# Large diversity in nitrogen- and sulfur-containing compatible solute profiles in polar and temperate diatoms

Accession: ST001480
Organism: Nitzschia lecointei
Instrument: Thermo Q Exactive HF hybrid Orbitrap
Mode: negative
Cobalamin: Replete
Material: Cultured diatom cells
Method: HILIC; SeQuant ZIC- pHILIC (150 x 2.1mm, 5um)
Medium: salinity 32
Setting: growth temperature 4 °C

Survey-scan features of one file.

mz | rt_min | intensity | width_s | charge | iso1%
61.001 | 4.18 | 8.6e5 | 3 | - | -
60.967 | 4.22 | 8.4e5 | 15 | - | -
106.040 | 4.26 | 5.5e6 | 4 | 1 | 5
107.035 | 4.26 | 9.1e5 | 4 | - | -
132.056 | 4.27 | 7.8e5 | 4 | - | -
60.983 | 4.38 | 1.2e6 | 13 | - | -
61.001 | 4.43 | 1.2e6 | 28 | - | -
179.087 | 4.46 | 2.3e6 | 40 | - | -
83.024 | 4.53 | 1.7e6 | 10 | - | -
60.967 | 4.69 | 9.4e5 | 5 | - | -
60.869 | 4.69 | 7.4e5 | 11 | - | -
60.983 | 4.74 | 1.2e6 | 7 | - | -
106.040 | 4.75 | 4.9e6 | 6 | - | -
109.040 | 4.75 | 9.6e5 | 6 | - | -
145.051 | 4.75 | 7.0e5 | 6 | - | -
107.035 | 4.77 | 9.6e5 | 6 | - | -
61.000 | 4.78 | 1.3e6 | 25 | - | -
61.017 | 4.81 | 7.0e5 | 14 | - | -
61.001 | 4.83 | 1.2e6 | 32 | - | -
94.980 | 4.84 | 9.0e6 | 296 | - | -
107.035 | 4.92 | 1.1e6 | 4 | - | -
60.983 | 4.94 | 1.1e6 | 11 | - | -
106.040 | 5.00 | 1.0e7 | 3 | - | -
107.035 | 5.00 | 2.5e6 | 4 | - | -
132.056 | 5.00 | 1.3e6 | 4 | - | -
109.040 | 5.00 | 1.1e6 | 5 | - | -
91.029 | 5.00 | 1.1e6 | 6 | - | -
120.056 | 5.00 | 8.2e5 | 6 | - | -
105.045 | 5.00 | 7.3e5 | 6 | - | -
145.051 | 5.00 | 7.1e5 | 7 | - | -
130.040 | 5.00 | 7.0e5 | 7 | - | -
83.024 | 5.01 | 1.6e6 | 6 | - | -
60.983 | 5.03 | 1.1e6 | 13 | - | -
60.967 | 5.12 | 8.2e5 | 6 | - | -
60.869 | 5.15 | 7.2e5 | 11 | - | -
109.040 | 5.20 | 1.0e6 | 6 | - | -
106.040 | 5.22 | 5.5e6 | 6 | - | -
107.035 | 5.22 | 9.8e5 | 6 | - | -
91.029 | 5.22 | 7.8e5 | 5 | - | -
60.983 | 5.29 | 1.2e6 | 18 | - | -
61.115 | 5.29 | 7.1e5 | 22 | - | -
60.869 | 5.29 | 7.0e5 | 11 | - | -
61.987 | 5.31 | 4.9e6 | 19 | - | -
89.023 | 5.32 | 3.6e6 | 50 | - | -
61.995 | 5.35 | 9.4e6 | 504 | - | -
135.944 | 5.35 | 8.3e5 | 115 | - | -
60.983 | 5.37 | 1.2e6 | 14 | - | -
139.031 | 5.38 | 7.9e5 | 22 | - | -
61.000 | 5.43 | 1.2e6 | 18 | - | -
134.046 | 5.46 | 2.6e6 | 22 | - | -
61.000 | 5.49 | 1.3e6 | 29 | - | -
107.035 | 5.49 | 1.1e6 | 10 | - | -
91.029 | 5.49 | 8.1e5 | 7 | - | -
61.987 | 5.57 | 4.9e6 | 11 | - | -
106.040 | 5.58 | 6.6e6 | 4 | - | -
83.024 | 5.58 | 1.8e6 | 5 | - | -
109.040 | 5.58 | 1.2e6 | 4 | - | -
82.040 | 5.58 | 9.6e5 | 4 | - | -
65.013 | 5.58 | 7.3e5 | 5 | - | -
89.023 | 5.74 | 1.6e6 | 11 | - | -
107.035 | 5.80 | 8.0e5 | 4 | - | -
164.071 | 5.83 | 2.3e6 | 34 | 1 | 11
60.983 | 5.87 | 1.3e6 | 19 | - | -
107.035 | 5.92 | 8.7e5 | 5 | - | -
109.040 | 5.92 | 7.9e5 | 5 | - | -
60.983 | 5.95 | 1.1e6 | 6 | - | -
61.001 | 6.01 | 1.1e6 | 24 | - | -
60.983 | 6.03 | 9.6e5 | 4 | - | -
126.997 | 6.04 | 7.9e5 | 42 | - | -
61.987 | 6.06 | 5.2e6 | 16 | - | -
60.967 | 6.09 | 9.0e5 | 5 | - | -
60.869 | 6.12 | 7.1e5 | 9 | - | -
61.987 | 6.18 | 5.0e6 | 5 | - | -
106.040 | 6.21 | 5.2e6 | 7 | - | -
83.024 | 6.21 | 1.6e6 | 7 | - | -
109.040 | 6.21 | 9.0e5 | 7 | - | -
107.035 | 6.21 | 8.6e5 | 7 | - | -
60.983 | 6.26 | 9.7e5 | 7 | - | -
61.987 | 6.35 | 5.0e6 | 10 | - | -
61.001 | 6.38 | 8.5e5 | 11 | - | -
61.987 | 6.43 | 4.9e6 | 5 | - | -
128.034 | 6.45 | 1.3e6 | 15 | - | -
106.040 | 6.46 | 5.5e6 | 5 | 1 | 6
82.040 | 6.46 | 7.5e5 | 6 | - | -
78.918 | 6.51 | 4.6e6 | 5 | - | -
60.983 | 6.52 | 8.6e5 | 12 | - | -
61.000 | 6.54 | 1.1e6 | 39 | - | -
60.967 | 6.63 | 7.2e5 | 15 | - | -
140.918 | 6.68 | 1.6e6 | 8 | - | -
60.983 | 6.69 | 1.2e6 | 26 | - | -
128.034 | 6.73 | 2.0e6 | 34 | 1 | 9
61.115 | 6.77 | 7.0e5 | 12 | - | -
61.002 | 6.87 | 9.4e5 | 6 | - | -
106.040 | 6.88 | 8.2e6 | 4 | 1 | 6
65.013 | 6.88 | 1.6e6 | 8 | - | -
109.040 | 6.88 | 1.3e6 | 5 | - | -
107.035 | 6.88 | 1.1e6 | 4 | - | -
91.029 | 6.88 | 1.0e6 | 5 | - | -
92.024 | 6.88 | 7.1e5 | 8 | - | -
140.918 | 6.90 | 2.5e6 | 13 | - | -
60.983 | 6.90 | 1.0e6 | 13 | - | -
80.916 | 6.91 | 4.2e7 | 44 | - | -
78.918 | 6.91 | 3.6e7 | 44 | - | -
61.115 | 6.94 | 7.3e5 | 13 | - | -
140.918 | 6.98 | 2.2e6 | 25 | - | -
61.001 | 6.99 | 1.2e6 | 22 | - | -
142.916 | 7.01 | 2.7e6 | 49 | - | -
303.681 | 7.01 | 9.0e5 | 74 | - | -
160.842 | 7.02 | 7.0e5 | 42 | - | -
106.040 | 7.05 | 6.9e6 | 10 | 1 | 6
83.024 | 7.05 | 2.5e6 | 5 | - | -
107.035 | 7.05 | 1.5e6 | 10 | - | -
109.040 | 7.05 | 1.3e6 | 7 | - | -
91.029 | 7.05 | 1.2e6 | 6 | - | -
82.040 | 7.05 | 9.4e5 | 6 | - | -
65.013 | 7.05 | 7.6e5 | 7 | - | -
145.051 | 7.05 | 7.6e5 | 4 | - | -
60.967 | 7.07 | 6.9e5 | 3 | - | -
76.969 | 7.12 | 8.8e5 | 309 | - | -
61.115 | 7.12 | 7.5e5 | 22 | - | -
182.824 | 7.15 | 9.9e5 | 51 | - | -
132.056 | 7.16 | 7.0e5 | 11 | - | -
61.987 | 7.35 | 2.8e6 | 5 | - | -
60.983 | 7.37 | 1.2e6 | 11 | - | -
60.967 | 7.37 | 8.9e5 | 7 | - | -
130.086 | 7.38 | 1.1e6 | 27 | 1 | 9
61.000 | 7.41 | 1.2e6 | 38 | - | -
61.987 | 7.46 | 2.9e6 | 6 | - | -
106.040 | 7.47 | 4.8e6 | 7 | 1 | 6
109.040 | 7.47 | 1.0e6 | 7 | - | -
311.012 | 7.55 | 2.8e6 | 15 | 1 | 8
79.956 | 7.55 | 9.0e5 | 22 | - | -
60.869 | 7.55 | 7.0e5 | 10 | - | -
60.992 | 7.58 | 6.2e8 | 508 | - | -
248.973 | 7.58 | 7.1e7 | 4 | 1 | 2
78.918 | 7.58 | 1.0e7 | 13 | - | -
62.996 | 7.58 | 7.3e6 | 501 | - | -
178.843 | 7.58 | 2.8e6 | 60 | - | -
180.841 | 7.58 | 2.8e6 | 62 | - | -
107.035 | 7.58 | 1.8e6 | 4 | - | -
332.993 | 7.63 | 7.4e5 | 24 | - | -
61.001 | 7.64 | 1.1e6 | 10 | - | -
61.115 | 7.64 | 7.2e5 | 43 | - | -
428.090 | 7.72 | 2.7e6 | 12 | 1 | 16
61.987 | 7.73 | 4.8e6 | 11 | - | -
60.983 | 7.75 | 1.1e6 | 10 | - | -
60.967 | 7.76 | 7.3e5 | 7 | - | -
60.983 | 7.85 | 8.2e5 | 5 | - | -
60.983 | 7.88 | 1.2e6 | 11 | - | -
178.071 | 7.91 | 2.9e6 | 16 | 1 | 8
116.071 | 7.93 | 3.2e6 | 16 | 1 | 7
106.040 | 7.94 | 8.2e6 | 4 | 1 | 5
107.035 | 7.94 | 2.0e6 | 4 | - | -
83.024 | 7.94 | 1.7e6 | 4 | - | -
132.056 | 7.94 | 1.3e6 | 4 | - | -
152.048 | 7.94 | 1.2e6 | 16 | - | -
109.040 | 7.94 | 1.1e6 | 4 | - | -
91.029 | 7.94 | 9.2e5 | 4 | - | -
61.000 | 7.94 | 9.2e5 | 14 | - | -
145.051 | 7.94 | 8.0e5 | 4 | - | -
61.001 | 8.07 | 9.0e5 | 27 | - | -
134.894 | 8.09 | 2.1e6 | 38 | - | -
79.956 | 8.10 | 7.4e5 | 8 | - | -
428.090 | 8.13 | 2.8e6 | 11 | 1 | 13
96.969 | 8.15 | 2.2e6 | 17 | - | -
203.082 | 8.16 | 9.0e5 | 25 | - | -
132.056 | 8.16 | 7.5e5 | 10 | - | -
106.040 | 8.18 | 5.2e6 | 13 | - | -
83.024 | 8.18 | 1.6e6 | 9 | - | -
107.035 | 8.18 | 1.1e6 | 8 | - | -
109.040 | 8.18 | 8.3e5 | 11 | - | -
60.983 | 8.18 | 8.1e5 | 11 | - | -
136.891 | 8.18 | 7.5e5 | 40 | - | -
311.012 | 8.24 | 1.6e6 | 19 | 1 | 9
60.983 | 8.24 | 7.7e5 | 18 | - | -
332.993 | 8.25 | 1.0e6 | 23 | - | -
212.948 | 8.53 | 9.6e5 | 58 | - | -
61.987 | 8.67 | 1.8e6 | 6 | - | -
98.966 | 8.75 | 1.6e6 | 15 | - | -
79.956 | 8.79 | 1.3e6 | 7 | - | -
98.966 | 8.82 | 1.7e6 | 11 | - | -
155.001 | 8.88 | 1.7e8 | 70 | 1 | 3
61.987 | 8.88 | 1.9e6 | 13 | - | -
156.001 | 8.88 | 1.5e6 | 66 | - | -
79.956 | 8.91 | 1.4e6 | 17 | - | -
136.990 | 8.96 | 1.1e6 | 65 | - | -
92.927 | 9.02 | 9.3e5 | 49 | - | -
61.987 | 9.09 | 1.9e6 | 4 | - | -
79.956 | 9.11 | 1.0e6 | 9 | - | -
72.942 | 9.17 | 7.9e5 | 18 | - | -
61.987 | 9.19 | 1.8e6 | 14 | - | -
94.924 | 9.19 | 7.8e5 | 33 | - | -
72.942 | 9.25 | 8.5e5 | 5 | - | -
92.927 | 9.36 | 1.1e6 | 30 | - | -
61.987 | 9.37 | 1.8e6 | 4 | - | -
132.885 | 9.37 | 1.5e6 | 23 | - | -
128.891 | 9.40 | 3.4e6 | 26 | 1 | 13
114.055 | 9.42 | 8.2e5 | 5 | - | -
70.945 | 9.43 | 1.1e6 | 35 | - | -
72.942 | 9.43 | 9.9e5 | 16 | - | -
61.987 | 9.45 | 2.0e6 | 4 | - | -
96.969 | 9.48 | 5.5e6 | 77 | 1 | 2
155.017 | 9.49 | 7.8e5 | 7 | - | -
154.017 | 9.51 | 1.1e8 | 13 | 1 | 3
167.012 | 9.51 | 5.6e7 | 17 | 1 | 3
79.956 | 9.51 | 9.7e5 | 12 | - | -
155.001 | 9.53 | 7.4e6 | 4 | - | -
180.066 | 9.54 | 7.7e5 | 15 | 1 | 13
208.934 | 9.54 | 7.2e5 | 10 | - | -
114.055 | 9.56 | 2.0e6 | 17 | - | -
80.964 | 9.56 | 8.0e5 | 69 | - | -
322.039 | 9.57 | 3.2e6 | 9 | 1 | 6
309.044 | 9.57 | 2.1e6 | 10 | 1 | 8
157.036 | 9.58 | 8.1e5 | 7 | - | -
129.018 | 9.60 | 6.1e6 | 13 | 1 | 5
191.019 | 9.60 | 2.9e6 | 13 | 1 | 7
135.029 | 9.62 | 3.6e7 | 7 | 1 | 4
165.040 | 9.62 | 1.1e6 | 12 | 1 | 7
75.008 | 9.62 | 7.2e5 | 15 | - | -
106.040 | 9.69 | 8.3e6 | 5 | 1 | 6
107.035 | 9.69 | 2.8e6 | 5 | - | -
132.056 | 9.69 | 1.9e6 | 5 | - | -
91.029 | 9.69 | 1.1e6 | 5 | - | -
145.051 | 9.69 | 1.1e6 | 4 | - | -
121.051 | 9.69 | 8.6e5 | 4 | - | -
130.040 | 9.69 | 8.5e5 | 5 | - | -
131.035 | 9.69 | 8.4e5 | 7 | - | -
171.067 | 9.69 | 8.3e5 | 4 | - | -
120.056 | 9.69 | 7.9e5 | 5 | - | -
105.045 | 9.69 | 7.8e5 | 5 | - | -
61.987 | 9.71 | 3.0e6 | 17 | - | -
60.983 | 9.71 | 1.0e6 | 6 | - | -
155.001 | 9.78 | 9.5e6 | 4 | - | -
61.987 | 9.78 | 4.2e6 | 7 | - | -
346.872 | 9.78 | 1.3e6 | 4 | - | -
60.983 | 9.85 | 1.1e6 | 10 | - | -
61.987 | 9.96 | 3.4e6 | 12 | - | -
61.000 | 9.96 | 1.2e6 | 18 | - | -
83.024 | 9.96 | 1.2e6 | 9 | - | -
60.983 | 9.99 | 1.1e6 | 9 | - | -
115.003 | 10.00 | 1.9e6 | 16 | 1 | 7
61.001 | 10.05 | 1.0e6 | 22 | - | -
212.075 | 10.10 | 4.3e7 | 716 | 1 | 10
245.043 | 10.10 | 3.8e7 | 13 | 1 | 7
61.115 | 10.10 | 8.1e5 | 22 | - | -
60.869 | 10.10 | 7.9e5 | 9 | - | -
60.983 | 10.11 | 1.2e6 | 38 | - | -
61.001 | 10.17 | 1.2e6 | 13 | - | -
124.006 | 10.20 | 2.2e6 | 8 | - | -
60.967 | 10.21 | 8.1e5 | 8 | - | -
106.040 | 10.23 | 9.9e6 | 4 | 1 | 5
107.035 | 10.23 | 2.7e6 | 4 | - | -
109.040 | 10.23 | 2.0e6 | 4 | - | -
83.024 | 10.23 | 1.8e6 | 5 | - | -
132.056 | 10.23 | 1.6e6 | 4 | - | -
65.013 | 10.23 | 1.5e6 | 3 | - | -
91.029 | 10.23 | 1.3e6 | 5 | - | -
145.051 | 10.23 | 1.2e6 | 4 | - | -
92.024 | 10.23 | 7.9e5 | 5 | - | -
121.051 | 10.23 | 7.6e5 | 4 | - | -
120.056 | 10.23 | 7.5e5 | 5 | - | -
321.177 | 10.23 | 7.4e5 | 14 | 1 | 15
136.051 | 10.23 | 7.4e5 | 4 | - | -
124.006 | 10.24 | 2.2e6 | 7 | - | -
71.013 | 10.26 | 2.0e6 | 17 | - | -
128.031 | 10.26 | 1.6e6 | 9 | - | -
273.121 | 10.26 | 1.1e6 | 12 | - | -
320.173 | 10.29 | 4.0e6 | 16 | - | -
195.051 | 10.30 | 5.7e6 | 14 | 1 | 6
214.071 | 10.30 | 1.9e6 | 715 | - | -
287.192 | 10.30 | 1.1e6 | 18 | 1 | 12
118.050 | 10.30 | 1.1e6 | 4 | - | -
60.983 | 10.32 | 1.1e6 | 20 | - | -
286.189 | 10.35 | 9.0e6 | 17 | - | -
165.040 | 10.35 | 2.5e6 | 13 | 1 | 6
118.050 | 10.36 | 1.9e6 | 5 | - | -
325.114 | 10.42 | 7.3e5 | 7 | - | -
372.152 | 10.45 | 7.0e5 | 10 | - | -
61.000 | 10.49 | 1.2e6 | 15 | - | -
253.093 | 10.51 | 1.6e7 | 12 | 1 | 10
289.070 | 10.51 | 1.0e6 | 10 | - | -
61.987 | 10.55 | 2.7e6 | 5 | - | -
175.061 | 10.61 | 4.3e6 | 12 | 1 | 8
234.135 | 10.61 | 3.5e6 | 12 | 1 | 11
60.983 | 10.67 | 1.1e6 | 12 | - | -
165.019 | 10.70 | 7.4e6 | 12 | 1 | 10
121.028 | 10.70 | 2.8e6 | 12 | 1 | 8
95.979 | 10.70 | 9.3e5 | 26 | - | -
94.979 | 10.72 | 1.7e7 | 30 | - | -
61.987 | 10.72 | 3.3e6 | 10 | - | -
241.012 | 10.72 | 1.3e6 | 11 | - | -
76.969 | 10.74 | 2.4e6 | 33 | - | -
154.947 | 10.74 | 2.0e6 | 17 | - | -
172.957 | 10.77 | 3.9e6 | 18 | - | -
65.013 | 10.80 | 1.2e6 | 4 | - | -
154.061 | 10.80 | 1.0e6 | 16 | - | -
155.058 | 10.83 | 1.7e6 | 19 | - | -
61.987 | 10.86 | 3.1e6 | 7 | - | -
61.001 | 10.86 | 1.2e6 | 35 | - | -
61.987 | 10.96 | 3.6e6 | 7 | - | -
60.983 | 11.02 | 1.2e6 | 8 | - | -
88.039 | 11.03 | 8.3e5 | 13 | - | -
106.040 | 11.06 | 8.7e6 | 4 | 1 | 5
83.024 | 11.06 | 2.1e6 | 4 | - | -
109.040 | 11.06 | 2.0e6 | 4 | - | -
145.051 | 11.06 | 1.2e6 | 4 | - | -
91.029 | 11.06 | 1.1e6 | 8 | - | -
60.983 | 11.06 | 1.1e6 | 10 | - | -
65.013 | 11.06 | 1.0e6 | 5 | - | -
68.013 | 11.06 | 8.3e5 | 4 | - | -
60.967 | 11.06 | 7.7e5 | 5 | - | -
92.024 | 11.06 | 7.2e5 | 7 | - | -
61.987 | 11.08 | 3.2e6 | 7 | - | -
131.045 | 11.10 | 3.8e6 | 16 | - | -
272.173 | 11.11 | 2.0e6 | 14 | - | -
60.869 | 11.13 | 7.2e5 | 6 | - | -
145.061 | 11.22 | 2.4e7 | 14 | 1 | 6
127.050 | 11.22 | 2.3e6 | 13 | - | -
61.987 | 11.23 | 3.0e6 | 8 | - | -
241.012 | 11.25 | 9.3e5 | 12 | - | -
313.113 | 11.25 | 7.7e5 | 13 | - | -
188.056 | 11.32 | 3.8e6 | 10 | 1 | 9
106.040 | 11.47 | 9.7e6 | 4 | 1 | 5
107.035 | 11.47 | 2.7e6 | 4 | - | -
83.024 | 11.47 | 2.5e6 | 4 | - | -
109.040 | 11.47 | 2.1e6 | 4 | - | -
91.029 | 11.47 | 1.4e6 | 4 | - | -
145.051 | 11.47 | 1.3e6 | 4 | - | -
65.013 | 11.47 | 1.1e6 | 4 | - | -
92.024 | 11.47 | 7.9e5 | 5 | - | -
68.013 | 11.47 | 7.4e5 | 5 | - | -
104.034 | 11.52 | 1.3e6 | 8 | - | -
61.002 | 11.52 | 1.0e6 | 5 | - | -
351.041 | 11.53 | 1.5e6 | 16 | - | -
60.983 | 11.53 | 1.1e6 | 5 | - | -
346.056 | 11.53 | 8.7e5 | 18 | - | -
102.055 | 11.55 | 2.4e6 | 4 | - | -
60.869 | 11.55 | 7.2e5 | 14 | - | -
171.006 | 11.56 | 1.2e7 | 11 | 1 | 3
256.096 | 11.56 | 3.4e6 | 12 | 1 | 9
197.022 | 11.56 | 3.3e6 | 12 | 1 | 7
78.958 | 11.56 | 1.1e6 | 12 | - | -
318.096 | 11.58 | 9.2e6 | 11 | 1 | 11
60.982 | 11.58 | 9.8e5 | 4 | - | -
107.035 | 11.59 | 2.4e6 | 4 | - | -
132.056 | 11.59 | 1.2e6 | 8 | - | -
145.051 | 11.59 | 7.6e5 | 7 | - | -
120.056 | 11.59 | 7.3e5 | 4 | - | -
61.115 | 11.62 | 7.2e5 | 5 | - | -
403.149 | 11.64 | 9.1e5 | 12 | 1 | 15
174.040 | 11.65 | 1.0e6 | 10 | - | -
146.045 | 11.68 | 4.6e7 | 13 | 1 | 5
317.055 | 11.68 | 1.5e7 | 12 | 1 | 10
128.034 | 11.68 | 6.5e6 | 14 | 1 | 5
102.055 | 11.68 | 6.3e6 | 13 | 1 | 5
61.001 | 11.68 | 1.2e6 | 44 | - | -
60.982 | 11.68 | 7.9e5 | 5 | - | -
164.011 | 11.71 | 7.1e5 | 11 | - | -
60.983 | 11.77 | 1.2e6 | 9 | - | -
329.031 | 11.77 | 1.1e6 | 12 | 1 | 12
488.163 | 11.78 | 8.0e5 | 13 | 1 | 20
61.115 | 11.85 | 7.3e5 | 21 | - | -
214.048 | 11.86 | 3.1e6 | 11 | 1 | 7
132.029 | 11.89 | 1.1e7 | 12 | 1 | 6
88.039 | 11.89 | 1.2e6 | 13 | - | -
61.000 | 11.92 | 1.3e6 | 42 | - | -
242.080 | 11.94 | 2.0e6 | 11 | - | -
167.996 | 12.01 | 1.5e6 | 11 | - | -
147.029 | 12.01 | 1.0e6 | 17 | - | -
121.043 | 12.03 | 7.5e6 | 11 | 1 | 5
101.023 | 12.03 | 2.6e6 | 10 | 1 | 10
171.015 | 12.03 | 1.3e6 | 11 | - | -
60.983 | 12.03 | 1.1e6 | 7 | - | -
145.013 | 12.04 | 7.1e6 | 11 | 1 | 5
117.018 | 12.04 | 3.2e6 | 10 | 1 | 5
60.967 | 12.09 | 8.2e5 | 6 | - | -
60.983 | 12.12 | 1.3e6 | 7 | - | -
106.040 | 12.19 | 5.8e6 | 6 | - | -
109.040 | 12.19 | 1.6e6 | 13 | - | -
83.024 | 12.19 | 1.5e6 | 7 | - | -
193.071 | 12.22 | 5.0e6 | 13 | 1 | 8
61.987 | 12.23 | 2.9e6 | 11 | - | -
60.983 | 12.35 | 1.2e6 | 8 | - | -
61.001 | 12.40 | 1.0e6 | 4 | - | -
165.019 | 12.41 | 2.5e6 | 11 | 1 | 9
106.040 | 12.44 | 7.0e6 | 8 | - | -
107.035 | 12.44 | 2.7e6 | 7 | - | -
145.051 | 12.44 | 1.1e6 | 4 | - | -
131.035 | 12.44 | 1.1e6 | 5 | - | -
60.983 | 12.44 | 1.0e6 | 10 | - | -
118.040 | 12.44 | 7.4e5 | 6 | - | -
61.987 | 12.46 | 2.8e6 | 9 | - | -
60.983 | 12.54 | 1.0e6 | 9 | - | -
61.987 | 12.57 | 2.9e6 | 24 | - | -
60.967 | 12.57 | 8.5e5 | 8 | - | -
74.993 | 12.59 | 1.2e6 | 186 | - | -
133.013 | 12.62 | 2.8e6 | 9 | - | -
60.983 | 12.67 | 1.1e6 | 7 | - | -
90.970 | 12.71 | 1.1e6 | 109 | - | -
61.001 | 12.73 | 1.1e6 | 7 | - | -
